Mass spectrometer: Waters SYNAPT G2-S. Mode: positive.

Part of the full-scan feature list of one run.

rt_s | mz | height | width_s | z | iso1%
1322 | 507.325 | 3.8e2 | 6 | - | -
1322 | 474.330 | 4.0e2 | 5 | - | -
1322 | 657.210 | 4.9e2 | 3 | - | -
1322 | 294.218 | 4.7e2 | 15 | - | -
1324 | 279.094 | 6.2e2 | 6 | - | -
1324 | 544.306 | 4.0e2 | 15 | - | -
1324 | 503.329 | 3.5e2 | 4 | - | -
1324 | 363.288 | 3.4e2 | 3 | - | -
1325 | 434.235 | 5.8e2 | 3 | - | -
1325 | 353.055 | 5.4e2 | 8 | - | -
1325 | 657.217 | 4.9e2 | 5 | - | -
1325 | 530.380 | 3.6e2 | 9 | - | -
1325 | 327.338 | 5.9e2 | 2 | - | -
1325 | 633.393 | 4.4e2 | 2 | - | -
1325 | 367.928 | 3.4e2 | 3 | - | -
1325 | 282.052 | 4.9e2 | 3 | - | -
1325 | 388.256 | 4.2e2 | 3 | - | -
1325 | 496.354 | 3.8e2 | 2 | - | -
1325 | 300.327 | 4.2e2 | 2 | - | -
1326 | 519.323 | 5.7e2 | 2 | - | -
1326 | 562.316 | 3.7e2 | 9 | - | -
1327 | 466.821 | 3.7e2 | 3 | - | -
1327 | 223.066 | 6.0e2 | 3 | - | -
1327 | 466.323 | 3.7e2 | 4 | - | -
1327 | 407.221 | 5.8e2 | 6 | - | -
1327 | 479.271 | 3.8e2 | 4 | - | -
1327 | 329.254 | 3.5e2 | 1 | - | -
1328 | 329.251 | 4.8e2 | 4 | - | -
1328 | 467.118 | 4.7e2 | 3 | - | -
1328 | 474.324 | 4.5e2 | 3 | - | -
1328 | 489.271 | 4.2e2 | 5 | - | -
1328 | 397.302 | 3.9e2 | 6 | - | -
1328 | 479.262 | 3.5e2 | 2 | - | -
1328 | 559.386 | 5.5e2 | 2 | 1 | 42
1328 | 485.113 | 5.2e2 | 3 | - | -
1328 | 550.333 | 4.5e2 | 2 | - | -
1328 | 564.332 | 3.9e2 | 6 | - | -
1328 | 240.234 | 3.9e2 | 9 | - | -
1329 | 552.380 | 3.6e2 | 3 | - | -
1329 | 332.228 | 5.7e2 | 1 | 2 | 61
1329 | 170.131 | 3.8e2 | 4 | - | -
1329 | 537.381 | 4.1e2 | 4 | - | -
1330 | 474.332 | 4.3e2 | 4 | - | -
1330 | 450.343 | 3.4e2 | 1 | - | -
1330 | 452.823 | 3.7e2 | 2 | - | -
1330 | 600.469 | 3.5e2 | 5 | - | -
1330 | 338.968 | 4.2e2 | 4 | - | -
1330 | 451.819 | 3.5e2 | 9 | - | -
1330 | 242.286 | 5.3e2 | 7 | - | -
1330 | 536.881 | 3.5e2 | 5 | - | -
1330 | 434.249 | 5.0e2 | 4 | - | -
1330 | 317.700 | 4.8e2 | 1 | - | -
1330 | 374.256 | 4.7e2 | 4 | - | -
1330 | 549.339 | 3.5e2 | 3 | - | -
1331 | 433.097 | 6.2e2 | 10 | - | -
1331 | 426.080 | 4.2e2 | 2 | - | -
1331 | 297.086 | 4.0e2 | 3 | - | -
1331 | 351.337 | 3.5e2 | 5 | - | -
1332 | 564.338 | 5.3e2 | 3 | - | -
1332 | 454.440 | 5.6e2 | 2 | - | -
1332 | 633.390 | 5.5e2 | 3 | - | -
1332 | 400.345 | 4.2e2 | 5 | - | -
1332 | 426.074 | 4.2e2 | 2 | - | -
1333 | 551.388 | 5.2e2 | 5 | 2 | 76
1333 | 301.286 | 3.6e2 | 1 | - | -
1333 | 282.052 | 4.5e2 | 4 | - | -
1333 | 556.443 | 4.1e2 | 5 | - | -
1333 | 544.380 | 3.8e2 | 4 | - | -
1333 | 657.218 | 5.4e2 | 10 | - | -
1333 | 327.341 | 4.3e2 | 3 | - | -
1334 | 588.382 | 4.5e2 | 4 | - | -
1334 | 589.382 | 4.1e2 | 6 | - | -
1334 | 452.822 | 3.7e2 | 4 | - | -
1334 | 544.308 | 4.5e2 | 12 | - | -
1334 | 499.296 | 4.2e2 | 3 | - | -
1335 | 537.381 | 4.6e2 | 3 | - | -
1335 | 388.253 | 4.1e2 | 6 | - | -
1335 | 294.695 | 3.9e2 | 6 | - | -
1335 | 474.330 | 3.5e2 | 6 | - | -
1335 | 451.824 | 3.5e2 | 5 | - | -
1336 | 294.219 | 4.1e2 | 2 | - | -
1337 | 394.105 | 6.7e2 | 15 | - | -
1337 | 563.347 | 4.2e2 | 8 | - | -
1337 | 464.249 | 3.5e2 | 6 | - | -
1337 | 404.306 | 5.2e2 | 7 | - | -
1337 | 332.228 | 4.4e2 | 2 | - | -
1337 | 297.047 | 3.7e2 | 6 | - | -
1337 | 381.801 | 3.7e2 | 5 | - | -
1337 | 488.355 | 3.4e2 | 2 | - | -
1339 | 382.290 | 4.7e2 | 2 | - | -
1339 | 559.885 | 3.5e2 | 4 | 2 | 68
1339 | 433.093 | 3.7e2 | 4 | - | -
1339 | 479.263 | 3.6e2 | 12 | - | -
1339 | 549.331 | 5.9e2 | 14 | - | -
1339 | 367.928 | 3.7e2 | 7 | 3 | 52
1339 | 352.199 | 3.4e2 | 10 | - | -
1340 | 556.445 | 5.5e2 | 4 | - | -
1340 | 294.217 | 4.2e2 | 6 | - | -
1340 | 528.881 | 3.5e2 | 3 | - | -
1341 | 381.805 | 3.8e2 | 6 | - | -
1341 | 410.791 | 4.6e2 | 4 | - | -
1341 | 490.417 | 4.2e2 | 2 | - | -
1342 | 356.070 | 4.6e2 | 11 | - | -
1342 | 507.322 | 5.3e2 | 4 | 1 | 45
1342 | 415.037 | 5.2e2 | 4 | - | -
1342 | 397.300 | 4.2e2 | 7 | - | -
1342 | 636.292 | 4.3e2 | 1 | - | -
1342 | 353.059 | 3.8e2 | 2 | - | -
1342 | 370.295 | 4.5e2 | 2 | - | -
1342 | 444.352 | 3.6e2 | 2 | - | -
1342 | 435.246 | 3.5e2 | 5 | - | -
1342 | 404.809 | 3.4e2 | 4 | - | -
1342 | 283.264 | 6.3e2 | 3 | - | -
1342 | 451.821 | 4.1e2 | 2 | - | -
1343 | 427.411 | 4.0e2 | 2 | - | -
1343 | 433.260 | 4.4e2 | 2 | - | -
1343 | 367.927 | 3.8e2 | 4 | - | -
1343 | 510.332 | 3.6e2 | 1 | - | -
1343 | 434.235 | 6.8e2 | 3 | - | -
1343 | 636.300 | 6.0e2 | 9 | - | -
1343 | 466.819 | 5.1e2 | 2 | 2 | 49
1343 | 372.100 | 3.7e2 | 2 | - | -
1343 | 562.315 | 3.7e2 | 3 | - | -
1344 | 427.407 | 3.6e2 | 10 | - | -
1344 | 382.291 | 4.7e2 | 5 | - | -
1344 | 507.346 | 4.0e2 | 6 | - | -
1344 | 282.282 | 3.7e2 | 1 | - | -
1344 | 356.073 | 3.8e2 | 3 | - | -
1344 | 507.317 | 3.7e2 | 2 | - | -
1344 | 490.417 | 4.4e2 | 2 | - | -
1345 | 404.810 | 3.6e2 | 3 | - | -
1345 | 537.381 | 3.5e2 | 4 | - | -
1345 | 452.820 | 4.5e2 | 6 | 2 | 54
1346 | 564.331 | 5.5e2 | 6 | - | -
1346 | 301.286 | 4.0e2 | 2 | - | -
1346 | 327.339 | 6.8e2 | 1 | - | -
1346 | 507.343 | 3.9e2 | 2 | - | -
1346 | 507.322 | 5.9e2 | 2 | - | -
1346 | 242.284 | 4.2e2 | 3 | - | -
1346 | 373.255 | 4.0e2 | 3 | - | -
1346 | 528.882 | 3.8e2 | 1 | 2 | 47
1346 | 591.380 | 3.6e2 | 1 | - | -
1347 | 426.410 | 5.9e2 | 2 | - | -
1347 | 363.287 | 5.0e2 | 3 | - | -
1347 | 356.073 | 4.5e2 | 6 | - | -
1348 | 519.320 | 4.8e2 | 9 | - | -
1349 | 170.129 | 4.6e2 | 9 | - | -
1349 | 296.194 | 3.5e2 | 3 | - | -
1349 | 559.383 | 6.2e2 | 1 | - | -
1349 | 512.415 | 4.5e2 | 1 | - | -
1349 | 489.266 | 3.7e2 | 1 | - | -
1349 | 394.106 | 6.6e2 | 3 | - | -
1349 | 309.330 | 6.1e2 | 2 | - | -
1349 | 374.260 | 5.1e2 | 1 | - | -
1349 | 283.264 | 5.1e2 | 2 | - | -
1350 | 353.056 | 5.8e2 | 3 | - | -
1350 | 474.327 | 4.3e2 | 11 | - | -
1350 | 240.236 | 3.4e2 | 3 | - | -
1350 | 294.217 | 3.7e2 | 5 | - | -
1350 | 479.262 | 3.6e2 | 3 | - | -
1350 | 355.250 | 4.2e2 | 1 | - | -
1350 | 282.053 | 3.5e2 | 5 | - | -
1351 | 373.260 | 5.8e2 | 2 | - | -
1351 | 395.762 | 4.7e2 | 8 | - | -
1351 | 472.284 | 4.2e2 | 2 | - | -
1351 | 551.891 | 4.1e2 | 9 | - | -
1351 | 327.342 | 3.5e2 | 5 | - | -
1351 | 332.228 | 5.2e2 | 3 | - | -
1351 | 452.315 | 4.5e2 | 4 | - | -
1351 | 434.233 | 3.9e2 | 4 | - | -
1352 | 355.245 | 6.5e2 | 9 | - | -
1352 | 536.880 | 3.6e2 | 6 | - | -
1353 | 544.307 | 4.4e2 | 7 | - | -
1353 | 410.792 | 4.2e2 | 4 | - | -
1354 | 559.386 | 4.9e2 | 2 | - | -
1354 | 394.106 | 5.3e2 | 13 | - | -
1354 | 563.345 | 4.9e2 | 3 | - | -
1354 | 158.013 | 6.1e2 | 10 | - | -
1354 | 444.351 | 3.9e2 | 3 | - | -
1354 | 337.359 | 4.7e2 | 1 | - | -
1355 | 479.261 | 3.9e2 | 3 | - | -
1355 | 341.273 | 3.9e2 | 3 | - | -
1356 | 388.258 | 4.0e2 | 2 | - | -
1356 | 564.332 | 3.8e2 | 2 | - | -
1356 | 353.053 | 4.4e2 | 1 | - | -
1356 | 352.055 | 4.4e2 | 1 | - | -
1357 | 633.390 | 4.7e2 | 6 | - | -
1357 | 374.257 | 4.7e2 | 3 | - | -
1357 | 228.270 | 4.6e2 | 1 | - | -
1357 | 382.289 | 4.3e2 | 2 | - | -
1357 | 545.353 | 3.7e2 | 1 | - | -
1357 | 260.166 | 3.4e2 | 2 | - | -
1357 | 564.329 | 4.3e2 | 4 | - | -
1357 | 551.385 | 3.5e2 | 3 | - | -
1357 | 453.423 | 3.5e2 | 1 | - | -
1358 | 475.247 | 4.5e2 | 1 | - | -
1358 | 474.326 | 3.8e2 | 5 | - | -
1358 | 550.312 | 4.3e2 | 5 | - | -
1358 | 519.324 | 3.8e2 | 3 | - | -
1359 | 452.319 | 4.6e2 | 2 | - | -
1359 | 371.102 | 5.8e2 | 4 | - | -
1359 | 545.348 | 5.6e2 | 4 | - | -
1359 | 223.064 | 4.2e2 | 5 | - | -
1359 | 337.359 | 3.7e2 | 1 | - | -
1360 | 434.233 | 4.0e2 | 1 | - | -
1360 | 374.253 | 3.9e2 | 3 | - | -
1360 | 544.301 | 3.6e2 | 2 | - | -
1360 | 490.410 | 5.3e2 | 2 | - | -
1361 | 395.263 | 6.6e2 | 4 | - | -
1361 | 426.401 | 4.3e2 | 3 | - | -
1361 | 373.259 | 3.8e2 | 3 | - | -
1361 | 111.092 | 5.5e2 | 3 | - | -
1361 | 348.326 | 5.7e2 | 6 | - | -
1362 | 550.315 | 6.0e2 | 5 | - | -
1362 | 228.269 | 4.9e2 | 4 | - | -
1362 | 433.098 | 3.9e2 | 4 | - | -
1362 | 129.103 | 3.4e2 | 1 | - | -
1362 | 485.279 | 3.9e2 | 2 | - | -
1362 | 544.305 | 4.7e2 | 11 | - | -
1362 | 433.094 | 4.2e2 | 3 | - | -
1362 | 550.322 | 4.0e2 | 3 | - | -
1363 | 309.329 | 5.6e2 | 3 | - | -
1364 | 309.326 | 5.8e2 | 1 | - | -
1364 | 281.049 | 3.9e2 | 2 | - | -
1364 | 279.097 | 3.6e2 | 1 | - | -
1364 | 242.285 | 3.5e2 | 3 | - | -
1365 | 452.314 | 3.9e2 | 1 | - | -
1365 | 545.352 | 3.4e2 | 6 | - | -
1365 | 207.033 | 3.5e2 | 3 | - | -
1365 | 260.165 | 4.4e2 | 3 | - | -
1365 | 382.291 | 3.9e2 | 3 | - | -
1368 | 309.328 | 3.4e2 | 6 | - | -
1369 | 550.316 | 5.0e2 | 5 | - | -
1369 | 588.379 | 4.1e2 | 3 | - | -
1371 | 485.274 | 3.7e2 | 3 | - | -
1372 | 281.053 | 5.3e2 | 2 | - | -
1372 | 223.065 | 3.4e2 | 10 | - | -
1372 | 355.072 | 4.6e2 | 6 | - | -
1373 | 479.260 | 4.1e2 | 2 | - | -
1373 | 473.326 | 6.5e2 | 1 | - | -
1374 | 562.314 | 3.6e2 | 3 | 1 | 40
1374 | 435.242 | 4.0e2 | 1 | - | -
1375 | 550.318 | 3.6e2 | 4 | - | -
1376 | 544.304 | 3.6e2 | 2 | - | -
1376 | 473.827 | 4.0e2 | 1 | - | -
1376 | 408.221 | 4.3e2 | 1 | - | -
1376 | 418.237 | 4.0e2 | 1 | - | -
1376 | 352.198 | 3.7e2 | 2 | - | -
1377 | 317.201 | 3.6e2 | 2 | - | -
1377 | 170.131 | 4.9e2 | 2 | - | -
1378 | 544.306 | 4.1e2 | 5 | - | -
1379 | 434.232 | 3.6e2 | 1 | - | -
1382 | 399.272 | 3.7e2 | 10 | - | -
1384 | 140.003 | 4.3e2 | 2 | - | -
1384 | 260.164 | 3.7e2 | 2 | - | -
1384 | 449.231 | 3.6e2 | 4 | - | -
1384 | 317.198 | 6.3e2 | 2 | - | -
1385 | 418.237 | 3.8e2 | 2 | - | -
1387 | 254.165 | 4.5e2 | 1 | - | -
1387 | 408.218 | 3.5e2 | 2 | - | -
1387 | 279.095 | 4.7e2 | 1 | - | -
1389 | 279.096 | 3.9e2 | 2 | - | -
1389 | 479.263 | 3.5e2 | 1 | - | -
1390 | 408.223 | 4.1e2 | 2 | - | -
1390 | 434.247 | 6.2e2 | 1 | - | -
1390 | 296.192 | 3.6e2 | 3 | - | -
1392 | 147.011 | 3.9e2 | 1 | - | -
1392 | 418.238 | 3.5e2 | 3 | - | -
1392 | 279.094 | 4.3e2 | 4 | - | -
1396 | 433.254 | 5.7e2 | 1 | - | -
1396 | 317.198 | 3.7e2 | 4 | - | -
1396 | 449.227 | 3.6e2 | 1 | - | -
1397 | 408.217 | 4.0e2 | 2 | - | -
1399 | 317.199 | 6.7e2 | 2 | 2 | 42
1399 | 464.248 | 3.4e2 | 2 | - | -
1399 | 147.012 | 3.5e2 | 2 | - | -
1400 | 229.051 | 5.8e2 | 2 | - | -
1400 | 478.259 | 3.8e2 | 2 | - | -
1401 | 434.241 | 5.5e2 | 9 | - | -
1402 | 317.198 | 3.7e2 | 2 | - | -
1402 | 260.162 | 4.5e2 | 2 | - | -
1403 | 254.165 | 4.8e2 | 1 | - | -
1404 | 433.258 | 4.0e2 | 7 | - | -
1404 | 260.165 | 3.5e2 | 3 | - | -
1405 | 478.269 | 4.0e2 | 2 | - | -
1409 | 317.199 | 4.4e2 | 4 | - | -
1409 | 98.977 | 5.3e2 | 2 | - | -
1409 | 434.243 | 4.1e2 | 1 | - | -
1410 | 279.094 | 5.0e2 | 3 | - | -
1410 | 237.636 | 3.6e2 | 1 | - | -
1410 | 147.011 | 4.4e2 | 1 | - | -
1411 | 352.199 | 3.4e2 | 1 | - | -
1413 | 433.254 | 4.8e2 | 1 | - | -
1414 | 434.244 | 3.4e2 | 4 | - | -
1418 | 254.165 | 4.1e2 | 1 | - | -
1422 | 279.094 | 4.8e2 | 2 | - | -
1424 | 477.258 | 4.3e2 | 1 | - | -
1426 | 463.248 | 3.5e2 | 2 | - | -
1428 | 147.011 | 4.4e2 | 1 | - | -
1428 | 407.222 | 3.6e2 | 5 | - | -
1429 | 351.197 | 4.4e2 | 1 | - | -
1429 | 237.636 | 3.5e2 | 2 | - | -
1432 | 147.012 | 3.6e2 | 4 | - | -
1436 | 351.196 | 4.5e2 | 6 | - | -
1436 | 477.266 | 4.1e2 | 5 | - | -
1438 | 432.252 | 3.8e2 | 1 | - | -
1441 | 432.251 | 4.0e2 | 2 | 1 | 24
1444 | 98.976 | 4.0e2 | 4 | - | -
1448 | 279.094 | 3.5e2 | 4 | - | -
1457 | 147.011 | 5.5e2 | 1 | - | -
1463 | 98.976 | 4.3e2 | 6 | - | -
1471 | 98.976 | 3.4e2 | 5 | - | -
1475 | 279.093 | 3.5e2 | 5 | - | -
1477 | 98.976 | 3.7e2 | 4 | - | -
1479 | 279.096 | 3.6e2 | 4 | - | -
1482 | 98.976 | 3.9e2 | 3 | - | -
1483 | 147.012 | 4.3e2 | 6 | - | -
1485 | 98.976 | 3.5e2 | 3 | - | -
1490 | 147.012 | 6.0e2 | 3 | - | -
